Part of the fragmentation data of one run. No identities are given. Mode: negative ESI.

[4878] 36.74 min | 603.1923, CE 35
431.2297 (100), 585.2584 (17), 413.1979 (12)

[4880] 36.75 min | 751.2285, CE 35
707.3273 (100)

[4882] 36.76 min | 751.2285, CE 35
708.3084 (100), 707.2681 (5)

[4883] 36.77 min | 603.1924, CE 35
431.1993 (100), 585.3231 (16), 413.2968 (15), 465.3353 (4)

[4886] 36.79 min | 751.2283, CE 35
707.3507 (100)

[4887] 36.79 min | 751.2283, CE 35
708.3419 (100), 707.3448 (18)

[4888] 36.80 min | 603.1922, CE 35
431.2072 (100), 585.2202 (17), 413.2461 (13)

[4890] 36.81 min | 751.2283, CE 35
709.3593 (100), 708.4919 (10), 707.3052 (5)

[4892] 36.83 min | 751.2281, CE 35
708.3309 (100), 707.3299 (19)

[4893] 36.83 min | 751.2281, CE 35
709.3317 (100), 708.6768 (8), 707.3650 (4)

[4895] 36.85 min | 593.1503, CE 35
474.1922 (100), 504.2527 (32), 475.2150 (25), 354.1723 (25), 473.2454 (23), 384.2273 (15), 353.1330 (13), 576.2707 (13), 505.2905 (8), 383.2183 (8), 503.3928 (6), 355.2549 (5), 577.2766 (4)

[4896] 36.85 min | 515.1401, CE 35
337.2272 (100), 177.0276 (52), 471.2879 (46), 497.2159 (32), 355.1527 (28), 339.2979 (27), 395.1556 (26), 193.0128 (23), 277.0215 (14), 174.8815 (8), 214.9820 (7), 173.0259 (6), 235.1344 (6), 353.2148 (5), 455.1661 (4), 479.2213 (4), 335.2579 (4), 217.1063 (4), 155.0877 (4)

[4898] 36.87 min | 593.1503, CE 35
474.2181 (100), 504.2483 (35), 475.1909 (34), 473.3440 (29), 354.2012 (28), 384.2156 (16), 576.2162 (14), 353.1641 (14), 505.2250 (13), 355.1985 (7), 383.2344 (6), 577.2504 (6), 503.2689 (6), 385.2219 (5), 456.2256 (4)

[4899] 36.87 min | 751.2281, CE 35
709.3591 (100)

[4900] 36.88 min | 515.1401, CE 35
337.2281 (100), 177.1059 (68), 497.0980 (36), 395.2809 (36), 471.1752 (31), 339.2332 (30), 192.9596 (28), 353.1208 (23), 195.0971 (16), 355.1681 (11), 357.2561 (10), 214.9545 (9), 235.0867 (9), 175.0562 (9), 201.0199 (8), 277.0696 (7), 158.9696 (7), 425.3055 (7), 437.7735 (6), 469.7059 (4)

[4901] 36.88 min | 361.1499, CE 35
343.1855 (100), 181.0497 (35), 183.0425 (17)

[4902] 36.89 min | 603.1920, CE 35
433.2117 (100), 432.2740 (59), 587.3525 (24), 431.2607 (22), 561.1808 (18), 301.1208 (16), 586.3849 (11), 543.3801 (7), 415.2277 (7), 389.2620 (6), 414.1600 (6)

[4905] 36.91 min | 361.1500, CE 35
343.2689 (100), 181.0431 (32), 183.1468 (19)

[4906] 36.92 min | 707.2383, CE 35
647.3107 (100), 665.3720 (82), 503.3544 (62), 577.4565 (28), 621.3354 (21), 485.3675 (16), 617.1968 (14), 505.3411 (10), 663.2599 (10), 545.3174 (9), 603.3522 (8), 559.4828 (7), 459.2729 (7), 661.2991 (7), 547.5345 (6), 689.4527 (6), 329.2881 (5), 688.5971 (5), 576.4101 (5), 635.2349 (4)

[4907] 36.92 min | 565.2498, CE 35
373.2050 (100), 403.2507 (98), 547.3111 (61), 535.2247 (60), 519.2676 (46), 477.2286 (39), 389.4564 (34), 435.4380 (23), 347.2633 (14), 550.3376 (14), 521.3168 (13), 271.3417 (13), 461.2990 (12), 459.3901 (11), 505.4178 (11), 431.2810 (10), 479.3422 (9), 401.2228 (9), 233.9187 (8), 445.2947 (7), 339.4014 (7), 523.2365 (7), 309.0275 (6), 437.4721 (6), 359.9627 (6), 357.0645 (6), 529.2260 (5), 307.0662 (5)

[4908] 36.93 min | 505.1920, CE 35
309.1929 (100), 459.3549 (30), 221.1320 (17), 487.3338 (16), 461.2777 (12), 275.1030 (11), 257.1342 (8), 343.1998 (7), 308.2242 (6), 291.1599 (5), 179.1165 (5), 445.2632 (5), 469.3732 (5), 384.2083 (5), 472.8783 (4)

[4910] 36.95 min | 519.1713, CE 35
343.1918 (100), 475.3927 (16), 501.2315 (16), 457.2480 (6)

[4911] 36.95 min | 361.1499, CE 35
343.1755 (100), 180.9861 (35), 183.1082 (19)

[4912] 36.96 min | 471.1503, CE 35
263.0842 (100), 425.0067 (12)

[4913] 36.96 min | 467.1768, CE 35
339.2859 (100), 144.9886 (10), 449.2558 (7), 305.1656 (6), 207.1283 (5)

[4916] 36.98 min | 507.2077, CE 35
461.2597 (100)

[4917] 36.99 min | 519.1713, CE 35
343.2585 (100), 475.2784 (13), 501.2960 (12), 457.2698 (5)

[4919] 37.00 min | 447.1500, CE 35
401.2557 (100)

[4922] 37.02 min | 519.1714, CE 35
343.1820 (100), 475.2782 (16), 501.3136 (12), 457.3234 (8)

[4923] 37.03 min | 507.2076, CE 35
461.2917 (100)

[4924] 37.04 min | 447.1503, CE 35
401.1921 (100)

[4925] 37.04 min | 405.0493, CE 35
240.9520 (100)

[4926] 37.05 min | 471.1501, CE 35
263.1862 (100), 424.9756 (7), 427.1182 (6), 391.1042 (4)

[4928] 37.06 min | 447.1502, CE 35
401.2331 (100)

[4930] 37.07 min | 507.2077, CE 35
461.2605 (100)

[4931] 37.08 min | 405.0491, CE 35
241.0221 (100)

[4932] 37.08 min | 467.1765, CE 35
339.1872 (100), 145.0173 (9), 449.2127 (8), 207.1584 (5), 305.1506 (5)

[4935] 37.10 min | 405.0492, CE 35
241.0045 (100)

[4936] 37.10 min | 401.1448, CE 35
269.0772 (100), 160.9834 (19), 233.1578 (8), 293.1899 (7)

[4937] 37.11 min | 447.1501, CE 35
402.1258 (100)

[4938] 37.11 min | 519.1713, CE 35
344.1478 (100), 343.2121 (52), 502.3589 (18), 476.4026 (14), 458.3007 (9), 475.5752 (6), 457.4518 (4), 362.2029 (4)

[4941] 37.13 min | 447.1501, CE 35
402.2242 (100), 401.1798 (6)

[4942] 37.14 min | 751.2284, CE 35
707.3355 (100)

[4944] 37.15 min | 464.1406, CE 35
419.3255 (100), 445.3163 (81), 417.3018 (63), 446.1228 (62), 418.3376 (41), 293.2326 (38), 300.7254 (30), 145.1133 (25), 347.4182 (22), 398.3202 (20), 275.2112 (20), 375.1682 (19), 369.3077 (19), 295.1888 (17), 427.2894 (17), 386.4550 (16), 161.0208 (16), 376.3069 (16), 345.7592 (15), 332.2617 (15), 313.3699 (14), 136.9997 (14), 415.4092 (14), 197.1907 (13), 406.1148 (11), 387.2381 (11), 368.2233 (10), 392.1255 (10)

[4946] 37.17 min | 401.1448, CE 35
269.1456 (100), 161.0782 (19), 233.0450 (8), 293.0856 (6)

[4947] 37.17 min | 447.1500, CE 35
402.2952 (100), 401.2901 (18)

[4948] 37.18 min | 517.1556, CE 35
341.2198 (100), 473.2858 (62), 499.2947 (12), 359.3018 (9), 455.2934 (7), 401.3660 (7)

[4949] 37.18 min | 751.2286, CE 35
707.3721 (100)

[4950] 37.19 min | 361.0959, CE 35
281.2396 (100), 237.1180 (22), 317.1863 (11)

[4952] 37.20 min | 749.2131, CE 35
705.2543 (100), 381.0756 (5)

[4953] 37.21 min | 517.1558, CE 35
341.2848 (100), 473.3607 (54), 401.2982 (10), 499.2759 (9), 359.2317 (9), 455.3013 (5)

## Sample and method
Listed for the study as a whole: Petroselinum crispum, blank sample
Mass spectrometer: LTQ-FT (Thermo Fisher Scientific)
This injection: tissue: root; cultivar: Paramount; treatment: cultivation shelf grown, 15N labeled; organism: Petroselinum crispum
Data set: LC-MS analysis of parsley
